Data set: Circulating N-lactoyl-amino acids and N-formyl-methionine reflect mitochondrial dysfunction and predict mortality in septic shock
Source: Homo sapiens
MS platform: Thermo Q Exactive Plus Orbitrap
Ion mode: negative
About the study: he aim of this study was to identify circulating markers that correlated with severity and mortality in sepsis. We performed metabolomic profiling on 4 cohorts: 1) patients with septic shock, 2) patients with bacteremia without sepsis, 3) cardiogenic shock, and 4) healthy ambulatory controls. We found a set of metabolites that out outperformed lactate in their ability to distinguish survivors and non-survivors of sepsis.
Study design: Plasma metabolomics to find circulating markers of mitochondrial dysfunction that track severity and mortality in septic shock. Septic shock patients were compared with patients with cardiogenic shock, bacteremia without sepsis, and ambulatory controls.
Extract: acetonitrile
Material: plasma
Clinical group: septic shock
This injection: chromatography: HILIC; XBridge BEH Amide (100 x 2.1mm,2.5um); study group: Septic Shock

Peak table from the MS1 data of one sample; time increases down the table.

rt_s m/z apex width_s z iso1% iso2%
198 465.250 2.7e5 12 - - -
198 266.804 2.6e5 10 - - -
198 110.899 2.6e5 25 - - -
198 213.017 2.1e5 14 - - -
198 231.028 2.1e5 13 - - -
198 208.845 2.1e5 12 - - -
198 182.013 2.0e5 15 - - -
198 469.172 1.8e5 12 - - -
198 291.076 1.8e5 9 - - -
198 149.025 1.6e5 8 - - -
198 295.082 1.6e5 18 - - -
198 172.098 1.6e5 10 - - -
198 225.065 1.5e5 8 - - -
198 473.157 1.5e5 14 - - -
198 248.097 1.5e5 14 - - -
198 204.067 1.4e5 12 - - -
198 257.044 1.4e5 12 - - -
198 190.055 1.3e5 12 - - -
198 484.066 1.3e5 15 - - -
198 301.106 1.3e5 12 - - -
198 222.077 1.3e5 12 - - -
198 343.995 1.2e5 20 - - -
198 275.036 1.0e5 13 - - -
198 409.179 1.0e5 10 - - -
198 412.056 9.9e4 14 - - -
198 477.104 9.8e4 13 - - -
198 553.133 9.3e4 19 - - -
198 194.016 8.7e4 15 - - -
198 186.077 8.7e4 14 - - -
198 481.055 8.5e4 9 - - -
198 149.072 7.6e4 10 - - -
198 135.971 7.3e4 20 - - -
198 639.376 7.3e4 10 - - -
198 410.083 7.1e4 10 - - -
198 182.032 7.1e4 14 - - -
198 397.151 6.5e4 13 - - -
199 188.093 8.4e5 14 1 11 -
199 134.037 5.1e5 10 - - -
199 311.078 4.2e5 13 1 17 -
199 258.992 3.7e5 14 - - -
199 140.986 3.1e5 16 - - -
199 198.060 2.5e5 7 - - -
199 72.993 2.4e5 16 - - -
199 158.082 2.4e5 13 - - -
199 607.349 2.1e5 12 1 40 -
199 293.176 1.9e5 15 - - -
199 393.060 1.6e5 12 - - -
199 174.965 1.6e5 8 - - -
199 447.094 1.5e5 12 - - -
199 550.246 1.3e5 7 - - -
199 330.092 1.2e5 16 - - -
199 257.176 1.2e5 10 - - -
199 164.839 1.0e5 9 - - -
199 625.360 9.9e4 14 - - -
199 218.990 9.1e4 13 - - -
199 169.834 8.9e4 14 - - -
199 74.001 7.7e4 8 - - -
199 238.109 6.8e4 15 - - -
199 233.025 6.7e4 11 - - -
199 123.045 5.5e4 13 - - -
200 197.046 1.0e6 13 1 12 -
200 200.035 4.4e5 7 - - -
200 119.050 3.0e5 12 - - -
200 220.971 2.9e5 16 - - -
200 482.069 2.6e5 18 - - -
200 267.035 2.6e5 8 - - -
200 190.051 2.5e5 14 - - -
200 220.061 2.0e5 9 - - -
200 441.156 1.8e5 14 - - -
200 179.039 1.6e5 28 - - -
200 240.028 1.5e5 12 - - -
200 106.043 1.3e5 24 - - -
200 215.033 1.3e5 12 - - -
200 202.032 1.3e5 6 - - -
200 118.023 1.1e5 12 - - -
200 222.968 1.0e5 20 - - -
200 321.001 9.9e4 6 - - -
200 313.148 9.3e4 12 - - -
200 132.868 9.2e4 34 - - -
200 300.068 8.2e4 10 - - -
200 327.072 7.9e4 8 - - -
200 277.090 5.8e4 6 - - -
200 250.982 5.1e4 7 - - -
201 181.057 3.9e5 14 1 21 47
201 552.130 3.7e5 19 - - -
201 495.297 2.3e5 19 - - -
201 313.070 2.2e5 13 - - -
201 210.932 1.9e5 14 - - -
201 214.997 1.2e5 15 - - -
201 276.978 1.2e5 9 - - -
201 412.217 1.1e5 13 - - -
201 266.039 9.4e4 5 - - -
201 254.939 9.1e4 20 - - -
201 146.061 8.3e4 16 - - -
201 443.257 8.0e4 18 - - -
201 315.067 7.8e4 9 - - -
201 369.052 7.0e4 6 - - -
201 251.945 5.8e4 14 - - -
201 234.931 5.7e4 16 - - -
201 179.046 5.4e4 8 - - -
203 346.093 6.7e5 8 1 17 34
203 310.116 5.2e5 8 - - -
203 208.935 4.4e5 11 - - -
203 252.942 2.5e5 18 - - -
203 330.919 2.2e5 16 - - -
203 200.986 6.1e4 13 - - -
204 276.055 2.0e5 11 - - -
204 367.055 1.6e5 9 - - -
204 312.909 1.1e5 16 - - -
204 323.054 1.1e5 11 - - -
204 331.079 6.5e4 8 - - -
204 70.265 4.8e4 6 - - -
205 245.078 1.0e6 8 1 9 -
205 258.921 1.7e5 19 - - -
205 253.019 1.6e5 15 - - -
205 282.052 1.3e5 8 - - -
205 385.028 9.6e4 8 - - -
205 172.958 6.8e4 17 - - -
205 154.026 6.0e4 7 - - -
206 185.022 6.0e5 13 1 6 33
206 370.689 1.0e5 5 - - -
206 305.099 1.0e5 10 - - -
206 195.011 8.0e4 7 - - -
206 232.029 7.2e4 8 - - -
206 235.049 5.5e4 8 - - -
206 153.042 4.7e4 6 - - -
207 193.014 2.1e5 8 - - -
207 97.005 1.8e5 8 - - -
209 114.031 3.1e5 10 - - -
209 137.036 2.0e5 24 - - -
209 378.686 2.0e5 8 - - -
209 257.078 1.5e5 8 - - -
209 276.932 6.0e4 14 - - -
209 158.034 5.2e4 5 - - -
210 107.050 1.0e6 26 1 8 -
210 248.024 4.2e5 12 - - -
210 293.055 1.6e5 10 - - -
210 197.958 1.2e5 21 - - -
210 295.052 6.5e4 7 - - -
211 619.289 2.9e5 6 1 29 -
211 356.176 7.0e4 12 - - -
211 199.954 6.1e4 18 - - -
211 334.144 5.8e4 7 - - -
212 198.954 4.5e5 23 - - -
212 599.321 3.5e5 6 1 28 -
212 411.108 3.4e5 8 1 16 29
212 597.305 2.1e5 6 1 36 -
212 367.178 6.4e4 7 - - -
213 215.015 9.5e5 8 1 6 37
213 607.349 2.1e5 7 - - -
213 300.113 1.1e5 7 - - -
213 595.289 8.8e4 6 - - -
213 296.100 5.8e4 8 - - -
213 324.676 5.8e4 6 - - -
213 235.015 5.8e4 7 - - -
213 605.334 4.8e4 5 - - -
215 332.077 1.5e5 8 - - -
215 344.659 1.3e5 17 - - -
215 239.060 5.5e4 5 - - -
216 336.160 9.7e5 7 2 37 -
216 342.657 4.2e5 6 2 38 -
216 87.973 2.9e5 23 - - -
216 127.051 1.9e5 10 - - -
216 278.055 1.3e5 8 - - -
216 193.979 1.3e5 23 - - -
216 348.657 1.3e5 5 - - -
216 367.654 1.2e5 5 - - -
216 595.349 1.1e5 5 - - -
216 700.338 1.1e5 5 - - -
216 156.067 1.0e5 32 - - -
216 216.030 8.3e4 7 - - -
216 195.088 8.1e4 7 - - -
217 526.248 6.0e5 7 1 37 -
217 550.246 3.7e5 6 - - -
217 171.043 2.6e5 8 - - -
217 281.617 2.0e5 5 - - -
217 651.376 1.3e5 8 1 47 -
217 352.155 1.3e5 7 - - -
217 476.183 1.1e5 6 - - -
217 343.149 1.1e5 10 - - -
217 317.668 1.0e5 4 - - -
217 293.066 1.0e5 7 - - -
217 384.185 9.5e4 6 - - -
217 173.040 9.2e4 7 - - -
217 323.668 8.4e4 8 - - -
217 130.957 7.8e4 52 - - -
217 609.365 6.9e4 5 - - -
217 379.694 6.8e4 5 - - -
217 330.676 6.8e4 10 - - -
217 217.062 5.6e4 12 - - -
218 264.626 7.8e5 6 2 32 -
218 131.035 5.6e5 7 - - -
218 72.943 4.9e5 24 - - -
218 70.946 4.9e5 25 - - -
218 167.035 4.8e5 11 - - -
218 335.649 2.6e5 6 - - -
218 89.970 2.3e5 21 - - -
218 282.081 1.7e5 6 - - -
218 99.926 1.2e5 16 - - -
218 144.970 1.1e5 21 - - -
218 108.920 5.9e4 16 - - -
219 162.839 9.0e5 5 - - -
219 160.842 8.3e5 5 - - -
219 271.626 3.6e5 6 2 36 -
219 594.241 3.5e5 6 - - -
219 142.973 3.3e5 24 - - -
219 288.779 2.8e5 15 - - -
219 119.045 2.7e5 13 - - -
219 357.663 2.5e5 7 - - -
219 335.102 2.1e5 11 - - -
219 295.610 2.0e5 7 - - -
219 429.242 1.8e5 6 - - -
219 453.177 1.7e5 5 - - -
219 197.973 1.4e5 14 - - -
219 141.980 1.2e5 5 - - -
219 287.078 1.1e5 6 - - -
219 297.615 1.0e5 6 - - -
219 290.776 1.0e5 12 - - -
219 106.923 7.2e4 18 - - -
221 128.035 1.0e6 7 - - -
221 611.380 7.8e5 12 1 40 -
221 286.116 7.3e5 11 2 37 -
221 105.019 4.5e5 11 - - -
221 393.060 4.3e5 15 - - -
221 140.976 3.8e5 24 - - -
221 219.114 3.1e5 5 - - -
221 168.030 3.1e5 6 - - -
221 127.015 3.1e5 14 - - -
221 345.165 2.9e5 6 2 61 -
221 164.072 2.8e5 5 - - -
221 159.066 2.4e5 13 - - -
221 342.083 2.3e5 5 - - -
221 165.042 2.3e5 21 - - -
221 195.976 1.9e5 17 - - -
221 395.056 1.8e5 6 - - -
221 297.062 1.8e5 7 - - -
221 112.015 1.7e5 17 - - -
221 123.049 1.7e5 8 - - -
221 175.098 1.6e5 5 - - -
221 125.036 1.6e5 11 - - -
221 283.083 1.6e5 5 - - -
221 359.135 1.3e5 15 - - -
221 123.949 1.2e5 17 - - -
221 138.056 1.1e5 11 - - -
221 125.946 1.0e5 21 - - -
221 335.135 1.0e5 12 - - -
222 151.007 1.0e6 6 - - -
222 139.985 8.7e5 11 - - -
222 158.082 7.7e5 6 - - -
222 144.067 7.1e5 6 - - -
222 116.035 7.0e5 12 - - -
222 181.018 6.1e5 6 - - -
222 112.999 5.9e5 12 1 10 -
222 142.051 5.5e5 12 1 19 -
222 481.245 5.4e5 11 1 28 -
222 88.004 5.1e5 12 - - -
222 77.016 4.7e5 13 - - -
222 129.056 4.4e5 25 - - -
222 74.025 4.3e5 17 - - -
222 173.082 4.1e5 9 - - -
222 196.048 4.1e5 5 - - -
222 285.108 4.1e5 5 - - -
222 126.031 4.1e5 15 - - -
222 217.035 4.0e5 6 - - -
222 112.986 3.9e5 21 - - -
222 130.051 3.8e5 8 - - -
222 344.157 3.2e5 20 - - -
222 143.035 3.0e5 7 - - -
222 187.098 2.9e5 11 - - -
222 307.048 2.9e5 8 - - -
222 288.018 2.7e5 6 - - -
222 78.986 2.7e5 5 - - -
222 174.077 2.7e5 5 - - -
222 252.055 2.6e5 5 - - -
222 99.045 2.4e5 6 - - -
222 178.054 2.3e5 5 - - -
222 257.176 2.2e5 8 - - -
222 313.068 2.1e5 7 - - -
222 188.093 2.0e5 7 - - -
222 279.233 1.8e5 17 - - -
222 317.115 1.7e5 7 - - -
222 200.039 1.7e5 9 - - -
222 248.096 1.6e5 7 - - -
222 201.113 1.6e5 8 - - -
222 345.083 1.5e5 13 - - -
222 108.030 1.5e5 9 - - -
222 361.151 1.5e5 13 - - -
222 134.013 1.5e5 7 - - -
222 133.051 1.3e5 5 - - -
222 157.051 1.2e5 11 - - -
222 269.212 1.1e5 24 - - -
222 276.055 1.1e5 5 - - -
222 124.040 1.1e5 6 - - -
222 88.041 1.0e5 15 - - -
222 157.062 7.0e4 9 - - -
223 231.992 1.1e6 6 - - -
223 152.002 1.0e6 5 - - -
223 217.096 9.9e5 5 - - -
223 167.046 9.5e5 7 - - -
223 445.078 8.8e5 7 1 24 -
223 125.991 7.6e5 5 - - -
223 237.025 6.9e5 5 - - -
223 106.981 6.6e5 5 - - -
223 255.160 6.6e5 7 - - -
223 221.111 6.5e5 6 - - -
223 275.095 6.4e5 7 - - -
223 105.053 5.9e5 6 - - -
223 263.022 5.9e5 5 - - -
223 581.297 3.8e5 8 - - -
223 93.997 3.5e5 5 - - -
223 283.264 3.5e5 21 - - -
223 129.036 3.5e5 6 - - -
223 189.004 3.0e5 9 - - -
223 389.103 2.8e5 6 - - -
223 281.249 2.7e5 17 - - -
223 348.675 2.7e5 5 - - -
223 208.062 2.3e5 11 - - -
223 273.008 2.3e5 7 - - -
223 278.113 2.3e5 5 - - -
223 242.997 2.0e5 5 - - -
223 224.057 1.8e5 5 - - -
223 185.082 1.8e5 8 - - -
223 202.072 1.8e5 6 - - -
223 172.062 1.6e5 5 - - -
223 274.099 1.6e5 5 - - -
223 185.046 1.5e5 6 - - -
223 180.067 1.4e5 5 - - -
223 123.057 1.3e5 6 - - -
223 277.096 1.3e5 12 - - -
223 143.071 1.2e5 30 - - -
223 171.103 1.2e5 19 - - -
223 114.056 8.4e4 8 - - -
224 234.081 1.1e6 7 - - -
224 195.811 1.0e6 7 - - -
224 180.034 7.9e5 6 - - -
224 247.100 7.1e5 7 - - -
224 199.805 6.7e5 7 - - -
224 115.040 5.6e5 15 - - -
224 182.950 4.6e5 7 - - -
224 204.070 3.5e5 5 - - -
224 144.030 2.8e5 7 - - -
224 275.024 2.6e5 5 - - -
224 158.046 2.4e5 6 - - -
224 378.176 2.2e5 5 - - -
224 312.629 1.7e5 6 - - -
224 184.947 1.6e5 6 - - -
224 112.040 1.6e5 12 - - -
224 246.103 1.6e5 6 - - -
224 152.023 1.6e5 9 - - -
224 249.061 1.5e5 7 - - -
224 303.053 1.5e5 9 - - -
224 122.025 1.4e5 49 - - -
224 111.045 1.2e5 5 - - -
224 481.055 1.1e5 7 - - -
224 187.003 9.1e4 6 - - -
224 667.370 9.0e4 12 - - -
225 239.040 9.9e5 5 - - -
225 253.083 9.4e5 5 - - -
225 290.645 6.9e5 6 - - -
225 107.050 5.9e5 6 - - -
225 421.126 5.8e5 8 - - -
225 260.097 4.9e5 8 - - -
225 338.026 4.4e5 5 - - -
225 525.271 3.6e5 12 - - -
225 207.014 3.5e5 8 - - -
225 267.035 3.3e5 7 - - -
225 182.997 3.2e5 5 - - -
225 128.047 3.2e5 6 - - -
225 294.036 3.0e5 5 - - -
225 187.061 2.9e5 7 - - -
225 250.118 2.7e5 6 - - -
225 330.919 2.3e5 7 - - -
225 574.095 2.3e5 5 - - -
225 321.156 2.2e5 6 - - -
225 457.102 2.1e5 12 - - -
225 150.056 1.8e5 9 - - -
225 238.044 1.6e5 12 - - -
225 240.065 1.6e5 8 - - -
225 259.130 1.6e5 9 - - -
225 108.021 1.3e5 12 - - -
225 221.067 1.1e5 23 - - -
225 138.020 9.8e4 23 - - -
226 590.301 1.0e6 5 1 32 -
226 233.084 9.3e5 6 - - -
226 305.055 8.6e5 7 - - -
226 183.052 8.1e5 6 - - -
226 208.935 7.0e5 7 - - -
226 96.922 7.0e5 11 - - -
226 349.003 6.4e5 5 - - -
226 253.145 6.3e5 9 - - -
226 266.061 6.0e5 7 - - -
226 582.297 5.8e5 6 1 32 -
226 479.229 5.8e5 11 - - -
226 224.028 5.5e5 7 - - -
226 100.004 5.5e5 6 - - -
226 278.027 5.1e5 5 - - -
226 243.160 3.4e5 7 - - -
226 230.023 3.0e5 5 - - -
226 236.103 2.8e5 5 - - -
226 179.029 2.6e5 6 - - -
